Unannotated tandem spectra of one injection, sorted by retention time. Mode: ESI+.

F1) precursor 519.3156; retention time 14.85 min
100.075, 1
136.052, 7
184.169, 2
218.130, 2
302.195, 2
379.198, 4
383.252, 4
419.229, 24
453.331, 2
456.318, 5
483.341, 11
519.318, 100

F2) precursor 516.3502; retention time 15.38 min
277.211, 5
359.208, 55
377.317, 5
404.418, 9
471.330, 100
498.482, 7
499.364, 39

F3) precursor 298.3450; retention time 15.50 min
111.128, 4
154.159, 12
200.169, 14
239.303, 6
242.225, 7
245.304, 8
253.316, 5
262.272, 9
263.273, 41
270.292, 47
280.293, 96
281.249, 100

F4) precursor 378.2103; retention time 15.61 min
109.101, 4
149.059, 5
233.150, 23
234.153, 28
294.187, 5
295.191, 4
303.191, 8
303.228, 19
304.193, 4
304.231, 100
360.292, 7

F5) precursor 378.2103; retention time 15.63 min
99.137, 8
234.275, 8
303.268, 21
304.268, 91
307.279, 7
308.245, 12
320.323, 13
322.321, 11
332.260, 24
333.323, 11
336.322, 7
342.293, 7
360.326, 100
361.289, 36

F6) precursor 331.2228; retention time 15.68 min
149.070, 5
209.151, 5
247.182, 4
261.133, 100
303.215, 8
312.348, 5
313.252, 18
331.226, 52

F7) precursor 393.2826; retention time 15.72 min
375.339, 39
376.279, 100

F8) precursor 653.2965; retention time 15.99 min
541.205, 17
579.270, 9
597.260, 100
597.933, 5
635.321, 9

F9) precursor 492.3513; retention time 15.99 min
99.043, 6
113.059, 5
133.085, 15
136.052, 5
138.049, 40
140.143, 14
225.145, 6
303.180, 76
363.272, 18
364.276, 18
375.250, 57
379.267, 100
380.271, 66
405.247, 22

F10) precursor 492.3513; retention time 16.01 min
364.349, 6
379.323, 17
380.265, 23
392.716, 15
405.307, 100
436.250, 4
447.243, 7
474.316, 21
475.370, 20
483.944, 13

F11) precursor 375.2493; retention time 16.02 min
259.143, 4
274.167, 8
291.193, 92
318.180, 7
375.250, 100

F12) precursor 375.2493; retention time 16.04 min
217.216, 5
259.160, 33
274.155, 71
275.246, 4
291.210, 100
292.186, 9
293.199, 8
301.211, 5
315.224, 5
317.251, 19
318.217, 20
331.261, 5
357.323, 21
358.319, 9

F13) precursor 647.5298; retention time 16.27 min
140.132, 5
396.363, 6
508.443, 64
526.640, 8
534.570, 5
535.472, 100
536.465, 4
548.031, 5
600.599, 30
629.586, 14
630.480, 4

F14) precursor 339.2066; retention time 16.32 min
151.148, 4
217.122, 5
227.082, 8
283.145, 100
293.283, 9
321.277, 29
339.209, 41

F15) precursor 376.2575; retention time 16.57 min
193.226, 6
195.129, 5
227.230, 100
293.242, 6
303.267, 9
319.286, 4
321.144, 5
331.308, 5
358.369, 5
359.297, 47

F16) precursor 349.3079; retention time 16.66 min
95.085, 19
97.064, 12
97.101, 11
109.101, 41
111.116, 18
119.085, 10
121.101, 12
123.080, 10
123.116, 32
125.096, 15
137.132, 17
149.132, 14
151.147, 20
349.306, 100

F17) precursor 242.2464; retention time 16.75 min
127.113, 6
144.168, 15
165.133, 7
168.122, 6
187.203, 6
189.138, 26
200.138, 10
206.203, 37
207.152, 34
214.159, 9
215.145, 7
224.208, 100
225.220, 59
227.164, 5

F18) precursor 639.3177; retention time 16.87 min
181.025, 17
197.072, 8
255.231, 6
313.119, 13
331.129, 6
369.181, 100
377.090, 15
387.191, 6
433.152, 23
527.194, 10
555.261, 12
583.261, 27
611.323, 93
639.320, 44

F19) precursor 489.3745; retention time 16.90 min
105.069, 100
119.049, 12
377.252, 13
489.377, 13

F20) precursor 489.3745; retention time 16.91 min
105.061, 41
119.023, 26
203.099, 9
207.156, 11
209.143, 17
229.104, 35
233.177, 15
247.083, 17
265.122, 30
293.045, 78
369.174, 72
377.247, 56
383.157, 100
471.364, 23

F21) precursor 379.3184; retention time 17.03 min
95.085, 7
109.101, 18
123.116, 14
137.132, 6
149.059, 9
149.132, 7
151.148, 10
163.148, 6
191.179, 6
233.225, 6
257.153, 9
343.298, 10
361.308, 35
379.316, 100

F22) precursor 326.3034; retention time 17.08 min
183.089, 23
284.288, 11
291.330, 5
298.262, 100
308.272, 31
309.246, 29

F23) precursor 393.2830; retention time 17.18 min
337.177, 4
375.329, 45
376.303, 100

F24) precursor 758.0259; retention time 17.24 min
255.310, 24
281.165, 20
282.209, 11
340.056, 31
341.124, 6
645.573, 22
646.520, 36
671.365, 9
695.533, 9
697.707, 10
722.600, 77
739.957, 28
740.622, 100
741.538, 47

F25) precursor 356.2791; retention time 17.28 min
227.125, 6
233.243, 10
234.206, 21
256.240, 6
268.195, 82
269.258, 8
296.300, 6
300.223, 15
311.333, 8
320.258, 11
321.229, 6
338.313, 55
339.281, 100
341.272, 8

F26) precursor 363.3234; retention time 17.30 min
89.042, 6
109.124, 7
123.090, 9
151.113, 9
195.115, 25
235.201, 6
257.206, 8
303.281, 8
305.266, 13
307.155, 25
321.271, 8
327.379, 13
345.308, 100
363.329, 55

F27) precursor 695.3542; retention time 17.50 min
309.295, 5
310.303, 6
619.431, 5
635.492, 6
637.284, 11
639.421, 9
650.500, 5
660.287, 5
673.133, 5
677.652, 35
678.461, 23
683.976, 5
686.702, 100

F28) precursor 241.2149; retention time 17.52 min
95.085, 47
97.100, 48
109.101, 53
111.116, 49
121.100, 25
123.116, 24
135.117, 33
149.132, 37
153.127, 25
199.964, 34
205.195, 67
213.126, 35
223.132, 51
223.204, 100

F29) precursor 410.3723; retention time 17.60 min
289.201, 4
350.397, 13
352.428, 9
364.303, 11
365.276, 5
369.137, 10
374.357, 8
392.313, 100
393.352, 18

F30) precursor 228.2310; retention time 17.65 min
134.027, 5
166.192, 7
170.124, 6
175.176, 35
192.225, 11
193.168, 92
211.170, 98
228.234, 100

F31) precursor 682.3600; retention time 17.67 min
255.231, 83
337.023, 9
393.085, 17
469.115, 5
525.179, 41
581.241, 100
637.304, 14

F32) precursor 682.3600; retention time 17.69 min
255.212, 10
637.292, 100
664.524, 5
665.447, 54

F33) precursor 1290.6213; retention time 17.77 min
519.225, 46
580.478, 56
654.544, 70
659.421, 49
944.434, 41
972.170, 68
988.940, 41
1035.876, 46
1051.616, 45
1135.296, 72
1160.707, 47
1163.653, 49
1254.473, 47
1272.696, 100

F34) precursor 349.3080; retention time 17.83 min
95.078, 9
97.109, 11
123.149, 23
125.101, 11
137.181, 10
149.190, 15
151.191, 11
191.162, 18
205.226, 7
293.312, 8
303.375, 8
313.307, 11
331.296, 100
349.311, 62

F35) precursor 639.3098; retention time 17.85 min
369.181, 15
393.085, 4
394.088, 8
395.090, 7
526.182, 13
527.185, 30
582.244, 21
583.247, 100
611.324, 13
639.312, 20

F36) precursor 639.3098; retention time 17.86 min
582.364, 22
583.260, 100
611.366, 21

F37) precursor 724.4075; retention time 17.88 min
255.260, 100
371.292, 20
561.924, 17
615.836, 17
637.361, 33
638.382, 53
661.673, 27
666.571, 20
688.501, 18
689.496, 49
705.769, 21
706.684, 57
707.487, 87
716.009, 40

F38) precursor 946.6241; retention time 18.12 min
255.228, 34
929.147, 15
929.759, 100

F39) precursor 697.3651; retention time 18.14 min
323.376, 9
565.309, 5
591.110, 19
611.466, 5
637.374, 15
639.275, 100
669.489, 5
679.447, 9
680.345, 17

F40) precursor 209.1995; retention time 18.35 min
121.133, 7
125.155, 5
139.171, 11
149.026, 55
151.187, 7
153.188, 5
167.090, 39
173.133, 5
191.101, 100

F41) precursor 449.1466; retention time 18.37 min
327.223, 6
337.367, 9
389.412, 5
391.361, 9
393.181, 43
403.471, 11
413.244, 11
417.403, 5
430.443, 6
431.386, 100
432.269, 8
440.426, 7

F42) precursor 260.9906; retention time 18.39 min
135.153, 24
139.099, 8
149.073, 31
151.156, 15
161.128, 12
163.164, 19
177.178, 44
191.177, 46
203.185, 14
205.162, 37
217.139, 21
219.138, 11
233.292, 8
243.196, 100

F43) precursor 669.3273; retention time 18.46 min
255.250, 11
281.306, 9
295.272, 44
339.911, 16
449.181, 9
583.174, 10
611.447, 71
613.314, 66
624.484, 19
638.420, 15
639.388, 68
651.749, 52
652.524, 100
658.396, 9

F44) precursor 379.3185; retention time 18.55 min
95.085, 23
109.101, 65
121.101, 22
123.116, 52
135.117, 17
137.132, 26
149.059, 17
149.132, 25
151.147, 30
191.179, 18
343.223, 41
343.298, 19
361.308, 64
379.315, 100

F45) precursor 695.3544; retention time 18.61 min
227.162, 5
309.364, 6
635.445, 8
637.454, 8
639.279, 11
665.258, 6
677.678, 26
678.497, 13
686.620, 100

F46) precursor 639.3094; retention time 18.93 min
369.181, 16
393.085, 4
394.088, 8
395.090, 7
526.182, 13
527.185, 31
582.244, 22
583.247, 100
611.324, 14
639.313, 22

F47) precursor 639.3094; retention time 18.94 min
582.568, 32
583.284, 100
611.358, 25

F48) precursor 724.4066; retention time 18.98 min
296.145, 40
485.484, 16
573.528, 35
575.369, 15
588.700, 16
637.399, 42
638.404, 39
661.523, 32
689.388, 32
692.529, 15
706.582, 61
707.559, 100
713.175, 15
715.988, 30

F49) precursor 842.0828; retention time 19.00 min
255.270, 4
340.004, 38
468.074, 100
486.130, 11
657.781, 5
823.787, 6
825.000, 62
825.686, 5

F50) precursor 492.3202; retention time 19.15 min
474.368, 20
475.312, 100

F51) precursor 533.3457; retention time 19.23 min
255.319, 30
324.330, 8
391.304, 7
392.385, 29
421.301, 43
473.401, 16
475.415, 21
477.325, 12
487.386, 8
488.450, 8
497.600, 12
515.404, 100
516.344, 42
524.747, 29

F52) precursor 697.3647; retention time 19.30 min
91.971, 4
95.085, 6
102.127, 5
133.085, 5
255.229, 8
262.743, 5
340.002, 10
369.180, 20
376.264, 5
460.672, 4
591.268, 35
611.325, 35
639.322, 100
673.939, 4

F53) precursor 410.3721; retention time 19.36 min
289.298, 9
350.329, 8
351.347, 6
352.376, 27
354.253, 5
364.379, 5
365.395, 11
369.070, 23
374.417, 9
375.395, 9
382.354, 5
392.342, 100
393.351, 39

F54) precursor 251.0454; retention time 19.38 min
123.095, 15
125.155, 7
135.123, 5
137.173, 8
139.105, 5
149.104, 10
153.188, 6
163.168, 7
167.159, 17
177.207, 6
191.177, 6
205.163, 5
209.139, 5
233.200, 100

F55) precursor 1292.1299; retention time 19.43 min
750.496, 34
796.606, 62
898.347, 32
943.814, 47
974.684, 63
1032.201, 67
1054.890, 48
1117.853, 41
1141.538, 67
1149.836, 75
1159.388, 88
1187.681, 74
1257.353, 41
1274.835, 100

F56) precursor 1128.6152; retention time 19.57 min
520.285, 62
653.549, 100
654.341, 73
655.234, 49
809.930, 40
823.577, 34
1016.540, 66
1032.729, 31
1068.822, 31
1072.600, 48
1073.529, 33
1093.693, 70
1110.738, 37
1111.860, 54

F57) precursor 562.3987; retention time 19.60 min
283.280, 24
450.420, 5
475.357, 9
476.434, 9
496.109, 5
499.389, 4
517.479, 6
527.414, 4
543.607, 8
544.487, 18
545.334, 14
553.853, 100
554.536, 12

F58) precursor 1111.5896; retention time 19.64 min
251.046, 9
307.108, 32
363.170, 100
393.084, 4
419.233, 22
525.179, 12
581.240, 55
637.303, 16

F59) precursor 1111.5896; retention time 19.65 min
251.033, 10
307.080, 9
363.152, 26
419.186, 24
475.273, 44
581.244, 23
637.341, 100

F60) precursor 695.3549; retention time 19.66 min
227.239, 5
283.252, 7
639.406, 12
677.829, 20
678.598, 15
686.650, 100

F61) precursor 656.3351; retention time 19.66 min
124.836, 4
133.085, 8
176.794, 5
199.132, 100
215.127, 14
255.231, 21
260.306, 7
269.247, 26
278.714, 5
376.256, 10
377.257, 10
583.247, 12
611.319, 8
639.311, 8

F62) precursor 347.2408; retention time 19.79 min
123.078, 13
149.183, 12
151.178, 12
165.155, 18
189.193, 13
193.174, 14
195.215, 9
205.143, 8
207.208, 24
225.105, 35
235.117, 14
289.322, 8
291.135, 59
329.303, 100

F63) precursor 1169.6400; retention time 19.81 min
292.160, 8
519.326, 17
807.625, 13
839.672, 9
885.769, 10
1014.613, 10
1040.630, 12
1041.829, 16
1049.527, 12
1113.932, 11
1122.331, 10
1125.781, 10
1152.561, 100
1169.625, 92

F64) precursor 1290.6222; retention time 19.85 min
659.445, 49
676.666, 35
801.998, 45
829.342, 50
918.074, 41
952.508, 37
972.602, 100
1004.204, 49
1006.609, 82
1135.360, 52
1148.986, 74
1221.043, 35
1272.109, 93
1274.740, 73

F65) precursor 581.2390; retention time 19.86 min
147.117, 21
239.047, 18
295.109, 6
337.023, 100
338.026, 7
393.086, 79
394.089, 7
413.054, 5
469.117, 41
470.120, 5
525.180, 78
526.183, 12
581.242, 41

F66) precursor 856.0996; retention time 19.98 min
339.955, 29
436.080, 5
481.167, 4
482.061, 100
500.042, 17
838.974, 49
839.707, 5

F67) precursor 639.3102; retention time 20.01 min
369.181, 18
393.085, 5
394.089, 7
395.091, 7
433.153, 4
526.182, 14
527.185, 29
582.244, 21
583.248, 100
611.325, 13
639.314, 20

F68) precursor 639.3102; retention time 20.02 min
582.434, 24
583.258, 100
611.335, 21

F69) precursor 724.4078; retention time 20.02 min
118.855, 34
133.086, 53
184.072, 100
199.131, 66
220.017, 29
227.201, 38
255.230, 47
283.260, 43
309.278, 46
453.125, 35
503.535, 31
581.242, 41
582.232, 36
638.305, 37

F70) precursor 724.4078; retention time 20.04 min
309.235, 13
539.436, 13
615.939, 14
630.436, 14
637.412, 30
638.329, 48
661.334, 28
664.688, 18
666.542, 17
688.544, 13
689.477, 22
706.342, 67
707.359, 100
715.755, 65

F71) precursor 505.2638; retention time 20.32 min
136.022, 83
218.112, 15
393.242, 6
411.282, 8
445.326, 24
446.239, 12
447.359, 19
449.232, 18
458.335, 10
459.319, 8
469.369, 10
487.345, 100
488.414, 15
496.859, 10

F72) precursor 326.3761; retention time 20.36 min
267.267, 4
298.309, 43
326.377, 100

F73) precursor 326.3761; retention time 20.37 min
298.341, 100
308.284, 23
309.289, 9

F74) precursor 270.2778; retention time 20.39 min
124.140, 6
150.177, 6
158.132, 100
158.969, 5
214.152, 6
220.090, 4
224.104, 5
228.182, 45
234.223, 31
238.240, 8
252.227, 75
253.169, 10

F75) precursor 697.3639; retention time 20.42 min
323.395, 10
637.497, 8
638.602, 5
639.422, 100
679.534, 11
680.489, 13

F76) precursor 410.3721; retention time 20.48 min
109.109, 6
350.327, 8
351.302, 6
352.321, 40
353.270, 5
354.283, 7
364.383, 7
365.260, 5
369.314, 19
374.411, 17
375.402, 9
391.741, 6
392.371, 100
393.316, 38

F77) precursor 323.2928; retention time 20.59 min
95.085, 15
97.101, 7
109.101, 30
121.100, 7
123.116, 37
137.132, 12
149.132, 7
151.148, 14
165.163, 16
265.251, 28
281.283, 19
305.246, 13
305.282, 26
323.296, 100

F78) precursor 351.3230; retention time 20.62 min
123.167, 6
127.052, 13
137.077, 4
149.057, 5
151.104, 13
165.175, 5
205.249, 5
239.182, 47
293.324, 9
295.217, 14
305.321, 6
315.350, 17
333.323, 100
334.354, 7

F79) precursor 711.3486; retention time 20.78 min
651.608, 5
653.393, 100
654.411, 4
655.538, 9
676.570, 12
693.564, 16
694.524, 19
699.704, 4
703.141, 7

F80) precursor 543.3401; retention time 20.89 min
313.296, 11
441.311, 12
480.491, 19
483.431, 15
485.406, 27
498.499, 13
507.701, 13
508.415, 14
524.829, 19
525.582, 100
526.425, 56
531.956, 18
534.378, 42
534.998, 32

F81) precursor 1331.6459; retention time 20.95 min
659.314, 33
713.186, 27
739.459, 25
805.119, 23
945.233, 33
1009.634, 25
1013.675, 100
1231.179, 36
1272.292, 30
1272.895, 27
1274.406, 37
1295.923, 26
1301.476, 42
1313.103, 30

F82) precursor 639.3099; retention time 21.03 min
369.181, 24
393.085, 4
394.088, 7
395.090, 6
433.153, 6
526.182, 13
527.185, 29
582.244, 20
583.247, 100
611.324, 22
639.312, 22

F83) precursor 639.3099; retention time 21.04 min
582.531, 29
583.307, 100
611.386, 39

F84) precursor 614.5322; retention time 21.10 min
140.178, 4
460.474, 11
475.462, 31
501.533, 9
502.453, 100

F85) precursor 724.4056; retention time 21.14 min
283.164, 17
539.436, 19
637.378, 20
638.315, 37
661.446, 51
666.748, 17
671.592, 15
688.448, 21
689.432, 19
705.575, 21
706.514, 72
707.453, 100
715.438, 45
716.186, 42

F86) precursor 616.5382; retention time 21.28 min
140.143, 12
141.146, 5
460.412, 1
461.414, 3
462.418, 1
475.398, 1
476.402, 4
477.404, 2
502.413, 3
503.413, 9
504.415, 5
616.539, 100

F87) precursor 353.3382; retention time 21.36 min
109.140, 15
123.147, 13
125.154, 5
137.162, 9
151.192, 18
165.201, 9
179.197, 5
191.233, 9
193.228, 16
309.341, 4
317.369, 14
335.416, 43
336.364, 100
353.339, 10

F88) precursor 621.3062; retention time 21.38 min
353.196, 6
395.305, 4
396.294, 8
507.402, 8
508.445, 33
509.401, 8
565.289, 100
566.276, 13
603.473, 4
612.138, 5
612.941, 4

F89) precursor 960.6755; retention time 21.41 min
309.292, 49
353.344, 7
441.317, 5
900.761, 9
943.735, 100

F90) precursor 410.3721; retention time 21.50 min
281.307, 5
350.379, 6
351.423, 6
352.338, 47
354.307, 7
364.383, 9
369.291, 12
374.426, 10
391.423, 14
392.395, 100
393.393, 25

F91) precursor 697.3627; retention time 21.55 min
281.300, 15
323.366, 42
340.047, 8
610.516, 22
637.306, 79
638.382, 21
639.358, 100
652.542, 9
678.718, 9
679.570, 44
680.505, 69
685.072, 11
688.285, 9
688.994, 11

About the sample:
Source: Homo sapiens
Instrument: LTQ Orbitrap Velos
Preparation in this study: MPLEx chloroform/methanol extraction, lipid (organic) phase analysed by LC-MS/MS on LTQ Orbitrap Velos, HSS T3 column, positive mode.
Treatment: icMERS-CoV infection
Extract: MPLEx chloroform phase (lipids)
Material: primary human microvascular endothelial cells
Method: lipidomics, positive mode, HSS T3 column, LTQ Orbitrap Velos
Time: 48 h
Project: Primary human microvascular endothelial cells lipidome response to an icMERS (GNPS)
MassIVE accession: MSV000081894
